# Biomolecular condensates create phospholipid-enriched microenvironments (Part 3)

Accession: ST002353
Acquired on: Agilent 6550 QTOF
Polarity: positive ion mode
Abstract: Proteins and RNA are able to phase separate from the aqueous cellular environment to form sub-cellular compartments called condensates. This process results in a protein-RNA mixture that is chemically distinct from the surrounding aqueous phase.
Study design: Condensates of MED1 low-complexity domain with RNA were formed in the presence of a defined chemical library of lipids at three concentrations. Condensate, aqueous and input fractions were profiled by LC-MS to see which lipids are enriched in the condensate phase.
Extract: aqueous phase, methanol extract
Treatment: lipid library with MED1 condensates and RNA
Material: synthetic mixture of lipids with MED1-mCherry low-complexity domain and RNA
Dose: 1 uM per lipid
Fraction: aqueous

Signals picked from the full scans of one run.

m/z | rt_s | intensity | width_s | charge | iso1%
507.148 | 145 | 1.3e4 | 10 | - | -
488.177 | 145 | 1.2e4 | 10 | - | -
334.274 | 145 | 1.2e4 | 7 | - | -
360.322 | 145 | 1.2e4 | 18 | - | -
320.294 | 145 | 7.9e3 | 4 | - | -
396.419 | 146 | 4.1e4 | 5 | - | -
326.378 | 146 | 3.1e4 | 5 | - | -
134.081 | 146 | 3.1e4 | 14 | - | -
320.258 | 146 | 1.7e4 | 7 | - | -
260.237 | 146 | 1.5e4 | 9 | - | -
446.073 | 146 | 1.4e4 | 10 | - | -
223.120 | 146 | 1.2e4 | 10 | - | -
483.380 | 146 | 1.2e4 | 7 | - | -
333.324 | 146 | 1.2e4 | 12 | - | -
306.279 | 146 | 1.1e4 | 6 | - | -
229.069 | 146 | 1.1e4 | 5 | - | -
292.226 | 147 | 4.1e4 | 6 | - | -
290.249 | 147 | 2.4e4 | 4 | - | -
236.201 | 147 | 2.1e4 | 6 | - | -
304.264 | 147 | 2.0e4 | 7 | - | -
298.346 | 147 | 1.9e4 | 4 | - | -
225.116 | 147 | 1.9e4 | 8 | - | -
306.243 | 147 | 1.9e4 | 7 | - | -
298.310 | 147 | 1.8e4 | 4 | - | -
264.234 | 147 | 1.6e4 | 7 | - | -
222.186 | 147 | 1.5e4 | 6 | - | -
168.999 | 147 | 1.4e4 | 7 | - | -
278.250 | 147 | 1.2e4 | 8 | - | -
232.206 | 147 | 1.1e4 | 4 | - | -
270.279 | 148 | 1.9e4 | 4 | - | -
250.217 | 148 | 1.4e4 | 6 | - | -
265.184 | 148 | 1.4e4 | 14 | - | -
788.609 | 148 | 1.0e4 | 21 | - | -
242.284 | 149 | 4.4e4 | 4 | - | -
948.720 | 149 | 2.4e4 | 12 | 1 | 52
276.232 | 149 | 2.2e4 | 6 | - | -
194.154 | 149 | 1.6e4 | 5 | - | -
282.279 | 149 | 1.4e4 | 10 | - | -
364.074 | 150 | 3.9e4 | 4 | - | -
262.214 | 150 | 3.0e4 | 5 | - | -
354.053 | 150 | 3.0e4 | 4 | - | -
256.264 | 150 | 3.0e4 | 6 | - | -
264.196 | 150 | 2.8e4 | 25 | - | -
163.075 | 150 | 2.5e4 | 5 | - | -
178.159 | 150 | 2.4e4 | 4 | - | -
250.181 | 150 | 2.1e4 | 8 | - | -
817.644 | 150 | 1.3e4 | 18 | - | -
219.138 | 151 | 4.2e4 | 23 | - | -
368.254 | 152 | 3.3e4 | 59 | - | -
214.180 | 152 | 3.3e4 | 4 | - | -
236.164 | 152 | 2.6e4 | 69 | - | -
248.201 | 152 | 2.0e4 | 6 | - | -
254.175 | 153 | 3.9e4 | 27 | - | -
198.149 | 154 | 4.5e4 | 14 | - | -
312.200 | 155 | 3.6e4 | 18 | - | -
265.129 | 155 | 2.4e4 | 14 | - | -
307.300 | 156 | 2.8e4 | 31 | - | -
432.239 | 158 | 2.0e4 | 14 | - | -
129.066 | 159 | 4.0e4 | 22 | - | -
151.097 | 159 | 3.4e4 | 17 | - | -
279.161 | 160 | 2.4e4 | 18 | - | -
225.149 | 161 | 4.5e4 | 23 | - | -
149.022 | 161 | 4.5e4 | 23 | - | -
144.066 | 161 | 2.3e4 | 11 | - | -
271.191 | 161 | 2.0e4 | 15 | - | -
241.180 | 162 | 2.9e4 | 39 | - | -
291.266 | 162 | 2.8e4 | 30 | - | -
209.154 | 162 | 2.7e4 | 30 | - | -
213.185 | 162 | 2.5e4 | 16 | - | -
223.206 | 163 | 4.1e4 | 21 | - | -
237.222 | 163 | 3.4e4 | 22 | - | -
227.201 | 163 | 2.6e4 | 21 | - | -
263.234 | 163 | 2.5e4 | 20 | - | -
227.166 | 163 | 2.4e4 | 44 | - | -
747.566 | 163 | 2.3e4 | 9 | - | -
277.251 | 163 | 2.1e4 | 20 | - | -
247.093 | 164 | 4.4e4 | 25 | - | -
860.667 | 165 | 3.6e4 | 20 | - | -
370.258 | 166 | 1.9e4 | 7 | - | -
213.150 | 167 | 2.4e4 | 16 | - | -
992.745 | 169 | 1.9e4 | 6 | - | -
143.082 | 170 | 3.5e4 | 21 | - | -
212.151 | 170 | 3.3e4 | 10 | - | -
208.170 | 170 | 2.2e4 | 15 | - | -
557.100 | 170 | 2.0e4 | 29 | - | -
190.092 | 171 | 2.0e4 | 11 | - | -
217.105 | 172 | 3.9e4 | 10 | - | -
220.170 | 174 | 3.9e4 | 13 | - | -
170.118 | 174 | 3.0e4 | 12 | - | -
89.071 | 174 | 2.5e4 | 14 | - | -
219.175 | 174 | 2.1e4 | 15 | - | -
307.204 | 176 | 1.9e4 | 10 | - | -
326.212 | 178 | 2.4e4 | 17 | - | -
269.221 | 180 | 2.1e4 | 14 | - | -
354.240 | 180 | 2.0e4 | 10 | - | -
236.175 | 180 | 1.9e4 | 10 | - | -
220.179 | 182 | 4.2e4 | 16 | - | -
149.031 | 182 | 2.9e4 | 17 | - | -
237.231 | 182 | 2.8e4 | 16 | - | -
209.166 | 182 | 2.6e4 | 17 | - | -
241.226 | 182 | 2.5e4 | 17 | - | -
225.159 | 183 | 3.5e4 | 16 | - | -
170.127 | 183 | 3.2e4 | 16 | - | -
905.697 | 183 | 2.1e4 | 10 | - | -
219.184 | 183 | 2.1e4 | 16 | - | -
296.115 | 184 | 3.9e4 | 19 | - | -
904.694 | 186 | 4.0e4 | 24 | - | -
307.211 | 188 | 2.1e4 | 18 | - | -
129.074 | 192 | 3.8e4 | 19 | - | -
901.237 | 192 | 2.4e4 | 63 | - | -
279.216 | 193 | 3.1e4 | 18 | - | -
876.663 | 195 | 2.0e4 | 6 | - | -
122.097 | 197 | 2.5e4 | 34 | - | -
292.191 | 199 | 2.6e4 | 127 | - | -
291.266 | 199 | 2.2e4 | 12 | - | -
238.146 | 199 | 2.1e4 | 14 | - | -
261.134 | 202 | 3.7e4 | 12 | - | -
208.170 | 202 | 2.2e4 | 59 | - | -
209.157 | 204 | 2.3e4 | 116 | - | -
268.106 | 204 | 2.2e4 | 11 | - | -
149.024 | 204 | 2.2e4 | 28 | - | -
206.103 | 205 | 3.3e4 | 15 | - | -
834.616 | 206 | 3.6e4 | 35 | - | -
291.263 | 206 | 2.2e4 | 28 | - | -
170.119 | 207 | 3.1e4 | 30 | - | -
219.175 | 208 | 2.1e4 | 31 | - | -
263.234 | 208 | 1.7e4 | 9 | - | -
948.719 | 209 | 4.0e4 | 25 | 1 | 56
89.071 | 209 | 2.8e4 | 117 | - | -
920.688 | 221 | 1.9e4 | 5 | - | -
129.066 | 222 | 4.2e4 | 290 | - | -
236.096 | 225 | 2.1e4 | 31 | - | -
127.015 | 230 | 2.3e4 | 6 | - | -
305.158 | 231 | 4.4e4 | 18 | - | -
878.641 | 233 | 2.4e4 | 25 | - | -
992.746 | 241 | 3.3e4 | 25 | - | -
149.023 | 244 | 2.0e4 | 47 | - | -
236.096 | 256 | 2.2e4 | 75 | - | -
208.170 | 268 | 2.1e4 | 26 | - | -
190.091 | 268 | 2.9e4 | 129 | - | -
1036.772 | 275 | 2.6e4 | 21 | - | -
349.183 | 275 | 2.1e4 | 8 | - | -
277.142 | 276 | 3.3e4 | 17 | - | -
353.231 | 286 | 2.1e4 | 67 | - | -
291.263 | 291 | 2.1e4 | 59 | - | -
149.023 | 293 | 2.1e4 | 19 | - | -
931.193 | 293 | 2.0e4 | 28 | - | -
208.170 | 298 | 1.9e4 | 19 | - | -
122.096 | 302 | 2.0e4 | 26 | - | -
291.263 | 310 | 1.9e4 | 17 | - | -
1080.798 | 316 | 3.1e4 | 19 | - | -
549.417 | 318 | 2.7e4 | 19 | - | -
371.228 | 320 | 3.5e4 | 18 | - | -
774.590 | 327 | 1.8e4 | 16 | - | -
376.172 | 331 | 2.1e4 | 5 | - | -
1124.824 | 347 | 3.8e4 | 12 | 1 | 60
516.302 | 351 | 2.6e4 | 9 | - | -
557.415 | 357 | 2.7e4 | 9 | - | -
219.174 | 359 | 4.4e4 | 121 | - | -
196.046 | 359 | 2.5e4 | 15 | - | -
173.093 | 360 | 1.8e4 | 6 | - | -
1168.850 | 371 | 2.9e4 | 10 | 1 | 70
579.428 | 380 | 3.4e4 | 13 | 2 | 62
296.145 | 381 | 2.1e4 | 4 | - | -
560.328 | 383 | 3.5e4 | 11 | - | -
210.080 | 385 | 3.1e4 | 6 | - | -
130.159 | 386 | 1.9e4 | 4 | - | -
1212.876 | 392 | 2.3e4 | 6 | - | -
921.244 | 396 | 2.8e4 | 23 | - | -
353.229 | 397 | 2.0e4 | 33 | - | -
601.441 | 400 | 4.1e4 | 14 | 2 | 69
208.169 | 402 | 3.0e4 | 184 | - | -
275.175 | 406 | 2.4e4 | 51 | - | -
282.207 | 406 | 2.1e4 | 31 | - | -
604.354 | 409 | 3.8e4 | 10 | - | -
130.159 | 412 | 2.2e4 | 31 | - | -
173.092 | 415 | 2.1e4 | 53 | - | -
764.136 | 419 | 4.1e4 | 16 | - | -
623.454 | 419 | 3.9e4 | 14 | 2 | 73
249.108 | 419 | 3.3e4 | 40 | - | -
901.238 | 430 | 3.4e4 | 26 | - | -
609.146 | 431 | 3.6e4 | 20 | - | -
648.381 | 435 | 3.9e4 | 9 | - | -
645.467 | 436 | 3.9e4 | 12 | 2 | 73
331.259 | 444 | 4.4e4 | 14 | - | -
166.087 | 449 | 3.4e4 | 8 | - | -
125.107 | 449 | 2.0e4 | 21 | - | -
667.480 | 453 | 3.8e4 | 11 | 2 | 73
372.078 | 456 | 2.2e4 | 82 | - | -
182.081 | 458 | 2.2e4 | 7 | - | -
220.169 | 458 | 1.6e4 | 8 | - | -
692.407 | 459 | 2.9e4 | 8 | - | -
427.389 | 464 | 1.7e4 | 4 | - | -
190.089 | 466 | 1.9e4 | 40 | - | -
138.091 | 467 | 3.1e4 | 133 | - | -
321.315 | 467 | 1.9e4 | 15 | - | -
689.493 | 470 | 3.1e4 | 11 | 2 | 75
176.093 | 472 | 3.9e4 | 10 | - | -
629.153 | 472 | 3.0e4 | 83 | - | -
272.080 | 472 | 3.0e4 | 9 | - | -
399.358 | 473 | 2.7e4 | 12 | - | -
343.111 | 473 | 1.6e4 | 11 | - | -
943.225 | 473 | 1.3e4 | 9 | - | -
267.159 | 474 | 1.2e4 | 6 | - | -
128.057 | 475 | 3.2e4 | 12 | - | -
275.111 | 476 | 2.2e4 | 10 | - | -
253.133 | 476 | 1.5e4 | 10 | - | -
270.157 | 476 | 1.3e4 | 5 | - | -
408.275 | 477 | 2.1e4 | 24 | - | -
323.136 | 477 | 1.5e4 | 9 | - | -
442.282 | 477 | 1.4e4 | 4 | - | -
250.144 | 477 | 1.2e4 | 8 | - | -
116.107 | 478 | 2.9e4 | 49 | - | -
331.054 | 478 | 2.5e4 | 63 | - | -
86.096 | 478 | 1.6e4 | 4 | - | -
173.092 | 478 | 1.4e4 | 9 | - | -
239.164 | 479 | 1.3e4 | 10 | - | -
736.433 | 481 | 1.7e4 | 6 | - | -
711.507 | 484 | 2.2e4 | 8 | 2 | 66
301.141 | 486 | 2.1e4 | 10 | - | -
144.066 | 489 | 2.9e4 | 15 | - | -
456.296 | 489 | 1.4e4 | 4 | - | -
424.270 | 490 | 3.9e4 | 10 | - | -
86.096 | 490 | 1.9e4 | 7 | - | -
442.282 | 490 | 1.7e4 | 4 | - | -
748.037 | 491 | 2.7e4 | 13 | - | -
425.288 | 491 | 2.5e4 | 80 | - | -
747.535 | 494 | 3.3e4 | 13 | - | -
250.144 | 494 | 1.1e4 | 15 | - | -
280.191 | 498 | 1.2e4 | 63 | - | -
188.090 | 500 | 1.5e4 | 66 | - | -
168.102 | 501 | 1.8e4 | 82 | - | -
283.225 | 501 | 1.7e4 | 38 | - | -
393.058 | 501 | 1.4e4 | 16 | - | -
177.088 | 502 | 4.2e4 | 73 | - | -
314.183 | 502 | 2.0e4 | 8 | - | -
359.183 | 502 | 1.5e4 | 12 | - | -
167.080 | 502 | 1.4e4 | 13 | - | -
200.054 | 502 | 1.4e4 | 5 | - | -
733.519 | 502 | 1.3e4 | 4 | - | -
281.138 | 502 | 1.2e4 | 5 | - | -
184.047 | 502 | 1.1e4 | 6 | - | -
376.211 | 503 | 1.5e4 | 10 | - | -
346.010 | 503 | 1.5e4 | 58 | - | -
332.184 | 504 | 3.9e4 | 23 | - | -
319.137 | 504 | 2.0e4 | 9 | - | -
324.216 | 504 | 1.4e4 | 71 | - | -
307.150 | 504 | 1.3e4 | 11 | - | -
235.127 | 504 | 1.3e4 | 11 | - | -
224.165 | 504 | 1.1e4 | 12 | - | -
153.064 | 505 | 2.2e4 | 31 | - | -
173.092 | 505 | 1.1e4 | 9 | - | -
360.202 | 506 | 2.7e4 | 10 | - | -
214.033 | 507 | 2.7e4 | 7 | - | -
391.019 | 507 | 2.1e4 | 31 | - | -
769.548 | 508 | 2.2e4 | 12 | 2 | 77
146.045 | 508 | 1.4e4 | 7 | - | -
192.051 | 510 | 4.1e4 | 11 | - | -
111.090 | 510 | 1.4e4 | 47 | - | -
431.069 | 512 | 1.4e4 | 7 | - | -
134.081 | 512 | 1.3e4 | 17 | - | -
249.109 | 513 | 3.7e4 | 20 | - | -
420.332 | 513 | 2.7e4 | 133 | - | -
89.070 | 514 | 2.4e4 | 105 | - | -
227.130 | 514 | 1.2e4 | 58 | - | -
181.122 | 514 | 1.1e4 | 49 | - | -
173.056 | 515 | 2.9e4 | 12 | - | -
162.077 | 515 | 1.7e4 | 25 | - | -
122.094 | 516 | 2.0e4 | 9 | - | -
195.108 | 516 | 1.0e4 | 45 | - | -
246.171 | 516 | 1.0e4 | 46 | - | -
190.106 | 517 | 1.7e4 | 11 | - | -
285.206 | 517 | 1.5e4 | 72 | - | -
299.223 | 517 | 1.3e4 | 59 | - | -
271.227 | 517 | 1.3e4 | 58 | - | -
663.454 | 517 | 1.0e4 | 47 | - | -
755.532 | 517 | 8.7e3 | 5 | - | -
238.144 | 518 | 3.1e4 | 72 | - | -
289.251 | 518 | 1.6e4 | 68 | - | -
267.159 | 518 | 1.6e4 | 78 | - | -
224.209 | 518 | 1.5e4 | 63 | - | -
243.195 | 518 | 1.2e4 | 46 | - | -
259.198 | 518 | 1.2e4 | 45 | - | -
199.135 | 518 | 1.0e4 | 46 | - | -
209.154 | 519 | 3.9e4 | 105 | - | -
302.197 | 519 | 3.8e4 | 136 | - | -
292.191 | 519 | 3.4e4 | 85 | - | -
394.259 | 519 | 2.0e4 | 11 | - | -
428.266 | 519 | 1.7e4 | 9 | - | -
236.166 | 519 | 1.7e4 | 95 | - | -
210.119 | 519 | 1.6e4 | 54 | - | -
254.175 | 519 | 1.6e4 | 70 | - | -
442.280 | 519 | 1.5e4 | 8 | - | -
235.170 | 520 | 1.9e4 | 89 | - | -
793.632 | 520 | 1.5e4 | 48 | - | -
167.107 | 520 | 1.1e4 | 45 | - | -
349.346 | 520 | 9.8e3 | 29 | - | -
291.266 | 521 | 2.9e4 | 123 | 1 | 30
222.120 | 521 | 2.5e4 | 107 | - | -
154.086 | 521 | 2.3e4 | 86 | - | -
327.208 | 521 | 1.6e4 | 63 | - | -
267.195 | 521 | 1.4e4 | 69 | - | -
299.258 | 521 | 1.4e4 | 50 | - | -
308.118 | 521 | 1.2e4 | 11 | - | -
307.300 | 522 | 2.6e4 | 88 | - | -
335.331 | 522 | 2.1e4 | 89 | - | -
196.170 | 522 | 2.1e4 | 59 | - | -
250.987 | 522 | 1.8e4 | 31 | - | -
261.085 | 522 | 1.6e4 | 11 | - | -
162.004 | 522 | 1.4e4 | 10 | - | -
89.035 | 522 | 1.4e4 | 45 | - | -
228.232 | 522 | 1.2e4 | 47 | - | -
585.430 | 522 | 1.1e4 | 44 | - | -
308.279 | 522 | 9.2e3 | 35 | - | -
149.060 | 523 | 2.0e4 | 87 | - | -
283.264 | 523 | 1.4e4 | 60 | - | -
238.225 | 523 | 1.1e4 | 43 | - | -
238.180 | 523 | 9.5e3 | 18 | - | -
250.181 | 523 | 9.4e3 | 43 | - | -
275.164 | 523 | 9.4e3 | 44 | - | -
372.240 | 523 | 8.7e3 | 39 | - | -
102.127 | 523 | 8.2e3 | 20 | - | -
177.060 | 523 | 7.4e3 | 10 | - | -
792.629 | 524 | 2.5e4 | 63 | - | -
269.139 | 524 | 2.3e4 | 86 | - | -
342.227 | 524 | 1.8e4 | 88 | - | -
265.253 | 524 | 1.6e4 | 67 | - | -
276.193 | 524 | 1.5e4 | 30 | - | -
297.278 | 524 | 1.4e4 | 64 | - | -
207.066 | 524 | 1.2e4 | 48 | - | -
235.130 | 524 | 1.2e4 | 40 | - | -
339.340 | 524 | 9.5e3 | 41 | - | -
341.304 | 524 | 9.4e3 | 44 | - | -
214.087 | 524 | 8.7e3 | 38 | - | -
256.128 | 524 | 7.9e3 | 37 | - | -
100.050 | 525 | 3.6e4 | 12 | - | -
263.235 | 525 | 3.2e4 | 109 | - | -
338.342 | 525 | 3.1e4 | 73 | - | -
121.051 | 525 | 2.5e4 | 111 | - | -
415.212 | 525 | 2.4e4 | 107 | - | -
277.251 | 525 | 2.3e4 | 92 | - | -
209.189 | 525 | 2.1e4 | 93 | - | -
217.083 | 525 | 1.9e4 | 25 | - | -
219.173 | 525 | 1.6e4 | 65 | - | -
276.190 | 525 | 1.5e4 | 14 | - | -
791.563 | 525 | 1.4e4 | 13 | 2 | 79
278.182 | 525 | 1.4e4 | 69 | - | -
171.138 | 525 | 1.3e4 | 63 | - | -
327.253 | 525 | 1.3e4 | 62 | - | -
284.294 | 525 | 1.3e4 | 46 | - | -
256.263 | 525 | 1.3e4 | 45 | - | -
282.279 | 525 | 1.2e4 | 45 | - | -
303.269 | 525 | 1.2e4 | 47 | - | -
269.174 | 525 | 1.1e4 | 44 | - | -
285.171 | 525 | 1.0e4 | 40 | - | -
169.088 | 525 | 9.7e3 | 43 | - | -
355.287 | 525 | 8.6e3 | 21 | - | -
272.224 | 525 | 7.0e3 | 35 | - | -
148.060 | 526 | 3.6e4 | 22 | - | -
241.216 | 526 | 2.4e4 | 111 | - | -
227.163 | 526 | 2.3e4 | 90 | - | -
309.205 | 526 | 1.7e4 | 69 | - | -
313.236 | 526 | 1.7e4 | 75 | - | -
199.169 | 526 | 1.6e4 | 90 | - | -
285.242 | 526 | 1.5e4 | 62 | - | -
191.105 | 526 | 1.2e4 | 58 | - | -
279.269 | 526 | 1.1e4 | 46 | - | -
273.180 | 526 | 1.1e4 | 44 | - | -
261.242 | 526 | 1.1e4 | 47 | - | -
354.285 | 526 | 9.1e3 | 39 | - | -
392.219 | 526 | 8.7e3 | 6 | - | -
337.213 | 526 | 8.5e3 | 14 | - | -
261.221 | 526 | 8.3e3 | 34 | - | -
281.174 | 526 | 8.3e3 | 38 | - | -
253.215 | 526 | 8.3e3 | 35 | - | -
184.047 | 526 | 8.1e3 | 38 | - | -
109.101 | 526 | 7.8e3 | 35 | - | -
358.211 | 527 | 2.6e4 | 11 | - | -
266.212 | 527 | 2.3e4 | 91 | - | -
269.211 | 527 | 2.0e4 | 88 | - | -
161.096 | 527 | 1.8e4 | 89 | - | -
163.075 | 527 | 1.3e4 | 47 | - | -
243.160 | 527 | 1.0e4 | 45 | - | -
256.192 | 527 | 8.6e3 | 34 | - | -
232.155 | 527 | 8.3e3 | 35 | - | -
281.138 | 527 | 7.9e3 | 37 | - | -
239.131 | 528 | 1.4e4 | 17 | - | -
363.166 | 528 | 9.2e3 | 9 | - | -
255.159 | 528 | 8.9e3 | 9 | - | -
278.116 | 528 | 7.3e3 | 10 | - | -
700.422 | 529 | 2.2e4 | 11 | 1 | 40
146.045 | 529 | 2.0e4 | 13 | - | -
195.137 | 529 | 1.4e4 | 66 | - | -
257.176 | 529 | 1.2e4 | 48 | - | -
236.097 | 529 | 1.2e4 | 34 | - | -
336.328 | 529 | 6.7e3 | 10 | - | -
235.204 | 529 | 6.1e3 | 31 | - | -
227.200 | 530 | 2.4e4 | 113 | - | -
144.067 | 530 | 1.8e4 | 14 | - | -
342.060 | 530 | 1.1e4 | 12 | - | -
